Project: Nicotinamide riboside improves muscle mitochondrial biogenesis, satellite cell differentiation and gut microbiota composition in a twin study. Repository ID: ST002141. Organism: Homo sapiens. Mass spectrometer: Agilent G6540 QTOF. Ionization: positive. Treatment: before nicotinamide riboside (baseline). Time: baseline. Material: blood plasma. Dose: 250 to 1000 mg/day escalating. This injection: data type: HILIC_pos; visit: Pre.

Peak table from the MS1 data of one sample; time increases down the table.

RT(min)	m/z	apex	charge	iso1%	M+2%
2.76	422.348	4.7e2	-	-	-
2.76	222.113	4.0e2	-	-	-
2.77	538.538	5.6e2	-	-	-
2.77	288.226	4.5e2	-	-	-
2.77	124.039	4.0e2	-	-	-
2.78	322.282	7.2e2	-	-	-
2.78	408.331	5.7e2	-	-	-
2.78	318.192	5.6e2	-	-	-
2.78	89.059	3.9e2	-	-	-
2.79	336.312	9.7e2	-	-	-
2.79	490.208	8.3e2	1	33	-
2.79	282.280	8.2e2	-	-	-
2.79	409.371	7.8e2	-	-	-
2.79	144.101	5.7e2	-	-	-
2.79	200.165	5.3e2	-	-	-
2.79	137.046	5.1e2	-	-	-
2.79	364.199	4.8e2	-	-	-
2.79	224.130	4.5e2	-	-	-
2.79	454.374	4.4e2	-	-	-
2.79	325.204	4.2e2	-	-	-
2.79	484.411	4.0e2	-	-	-
2.80	381.342	5.8e2	-	-	-
2.80	710.211	5.5e2	-	-	-
2.80	119.089	5.0e2	-	-	-
2.80	223.218	4.3e2	-	-	-
2.80	62.929	4.0e2	-	-	-
2.81	105.954	1.9e3	-	-	-
2.81	150.127	5.3e2	-	-	-
2.81	356.076	5.2e2	-	-	-
2.82	158.118	1.9e3	-	-	-
2.82	203.064	7.0e2	-	-	-
2.82	146.119	4.9e2	-	-	-
2.82	651.533	4.9e2	-	-	-
2.82	111.091	4.7e2	-	-	-
2.82	315.266	4.4e2	-	-	-
2.82	406.327	4.3e2	-	-	-
2.82	933.542	4.2e2	-	-	-
2.83	625.520	7.4e2	1	49	-
2.83	237.232	7.3e2	-	-	-
2.83	498.400	5.4e2	-	-	-
2.83	385.349	3.9e2	-	-	-
2.84	887.564	7.4e2	1	56	-
2.84	193.144	5.8e2	-	-	-
2.84	274.016	5.3e2	-	-	-
2.85	931.528	7.6e2	1	56	-
2.85	272.231	5.6e2	-	-	-
2.86	227.171	1.1e3	-	-	-
2.86	337.141	6.5e2	-	-	-
2.86	243.208	6.4e2	-	-	-
2.86	195.186	6.0e2	-	-	-
2.86	398.373	4.2e2	-	-	-
2.87	242.222	6.0e2	-	-	-
2.87	160.108	5.2e2	-	-	-
2.88	255.205	7.5e2	-	-	-
2.88	319.285	4.1e2	-	-	-
2.89	180.102	1.4e3	-	-	-
2.89	222.115	5.9e2	-	-	-
2.89	173.130	4.9e2	-	-	-
2.90	257.223	6.3e2	-	-	-
2.90	92.933	5.2e2	-	-	-
2.90	710.204	4.6e2	-	-	-
2.90	279.160	4.3e2	-	-	-
2.90	760.580	4.2e2	-	-	-
2.91	339.345	1.6e3	-	-	-
2.91	172.133	1.1e3	-	-	-
2.91	628.498	7.4e2	-	-	-
2.91	623.503	5.0e2	-	-	-
2.91	396.331	4.4e2	-	-	-
2.91	354.341	4.0e2	-	-	-
2.92	166.086	7.9e2	-	-	-
2.92	156.113	5.9e2	-	-	-
2.92	256.173	5.2e2	-	-	-
2.92	162.125	4.0e2	-	-	-
2.94	333.300	6.9e2	-	-	-
2.94	133.077	4.3e2	-	-	-
2.94	213.142	3.8e2	-	-	-
2.95	378.323	6.9e2	-	-	-
2.96	276.196	1.2e3	-	-	-
2.96	199.129	8.9e2	-	-	-
2.96	381.339	6.7e2	-	-	-
2.96	454.370	4.1e2	-	-	-
2.96	277.196	3.9e2	-	-	-
2.97	599.503	1.1e3	-	-	-
2.97	524.373	5.0e2	-	-	-
2.97	155.117	4.6e2	-	-	-
2.98	208.133	4.1e2	-	-	-
2.98	147.983	4.0e2	-	-	-
2.99	239.149	8.8e2	-	-	-
2.99	702.537	7.2e2	-	-	-
2.99	300.201	4.4e2	-	-	-
2.99	315.265	4.2e2	-	-	-
2.99	364.306	4.1e2	-	-	-
3.00	336.320	7.1e2	-	-	-
3.01	425.367	9.0e2	-	-	-
3.01	226.181	7.9e2	-	-	-
3.01	316.322	7.8e2	-	-	-
3.01	167.153	5.5e2	-	-	-
3.01	133.082	4.8e2	-	-	-
3.02	469.392	7.7e2	-	-	-
3.02	171.149	5.4e2	-	-	-
